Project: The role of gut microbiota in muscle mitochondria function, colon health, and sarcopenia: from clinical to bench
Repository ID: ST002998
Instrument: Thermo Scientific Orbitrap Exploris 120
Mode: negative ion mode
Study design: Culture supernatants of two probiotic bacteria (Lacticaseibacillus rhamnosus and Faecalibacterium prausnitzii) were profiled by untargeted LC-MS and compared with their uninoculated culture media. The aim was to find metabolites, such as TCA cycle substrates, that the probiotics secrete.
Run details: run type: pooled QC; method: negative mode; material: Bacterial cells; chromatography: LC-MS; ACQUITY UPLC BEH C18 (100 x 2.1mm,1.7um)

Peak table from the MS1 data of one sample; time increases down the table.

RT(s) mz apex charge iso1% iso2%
128 380.2 1.2e5 - - -
128 608.3 8.8e4 - - -
128 666.3 8.8e4 - - -
129 306.2 1.5e6 - - -
129 535.2 1.2e6 1 27 -
129 561.2 8.4e5 1 31 -
129 231.1 4.3e5 - - -
129 413.2 3.7e5 - - -
129 279.1 3.1e5 - - -
129 829.3 2.7e5 1 59 -
129 557.1 2.6e5 - - -
129 574.2 2.0e5 - - -
129 612.3 1.8e5 - - -
129 771.4 1.6e5 - - -
129 135.0 1.6e5 - - -
129 595.4 1.3e5 - - -
129 571.1 1.3e5 1 40 -
129 600.3 1.2e5 - - -
129 203.1 1.1e5 - - -
129 583.2 1.1e5 - - -
129 758.4 1.0e5 - - -
130 634.3 2.1e6 1 37 11
130 249.1 5.3e5 - - -
130 336.2 4.8e5 - - -
130 334.2 4.2e5 - - -
130 693.4 2.3e5 - - -
130 350.2 1.6e5 - - -
130 588.3 1.5e5 - - -
130 204.1 1.3e5 - - -
130 472.2 8.7e4 - - -
130 311.1 8.1e5 - - -
130 272.2 4.2e5 - - -
130 381.1 2.4e5 - - -
130 539.3 2.3e5 - - -
130 357.1 1.9e5 - - -
130 333.1 1.6e5 - - -
130 524.3 1.1e5 - - -
131 362.2 4.3e5 - - -
131 315.2 2.4e5 - - -
131 171.0 2.2e5 - - -
131 459.2 2.1e5 - - -
132 543.2 4.2e5 - - -
132 779.4 4.0e5 - - -
132 438.2 1.2e6 - - -
132 227.1 9.6e5 - - -
132 411.2 6.8e5 - - -
132 606.3 5.7e5 - - -
132 363.1 4.8e5 - - -
132 119.0 4.2e5 - - -
132 387.1 3.3e5 - - -
132 385.2 2.8e5 - - -
132 621.3 2.5e5 - - -
133 318.1 1.5e6 - - -
133 378.2 1.1e6 - - -
133 430.2 3.2e5 - - -
133 257.2 3.0e5 - - -
134 193.1 1.6e6 - - -
134 252.1 4.6e5 - - -
134 178.0 1.3e6 - - -
134 439.2 6.8e5 - - -
134 429.3 4.4e5 - - -
135 358.1 1.1e6 - - -
135 71.0 2.2e6 - - -
135 179.1 1.0e6 - - -
135 370.2 8.4e5 - - -
135 291.1 4.3e5 - - -
136 222.1 1.9e6 - - -
136 404.2 1.4e6 - - -
136 304.0 1.1e6 - - -
136 269.1 7.6e5 - - -
137 471.3 1.9e6 - - -
137 208.1 1.0e6 - - -
137 207.1 8.0e5 - - -
138 572.3 1.9e6 1 32 -
138 197.1 1.8e6 - - -
138 731.4 9.7e5 1 62 -
138 528.3 6.4e5 - - -
138 449.2 3.9e5 - - -
138 172.1 2.7e5 - - -
138 556.2 2.3e6 1 38 -
138 150.0 2.0e6 - - -
138 397.1 1.0e6 - - -
138 540.3 8.3e5 - - -
138 428.2 4.1e5 - - -
138 338.1 1.3e5 - - -
139 111.0 2.2e6 - - -
139 298.1 1.7e6 1 20 -
139 405.2 1.2e6 1 18 -
139 507.2 7.3e5 - - -
139 151.0 7.1e5 - - -
139 550.4 7.0e5 - - -
139 304.1 6.6e5 - - -
139 171.0 3.1e5 - - -
139 469.2 2.9e5 - - -
139 570.3 2.0e5 - - -
139 225.1 1.8e5 - - -
139 455.3 1.1e6 1 21 -
139 508.3 8.5e5 - - -
139 174.1 8.3e5 - - -
139 255.2 6.9e5 1 23 -
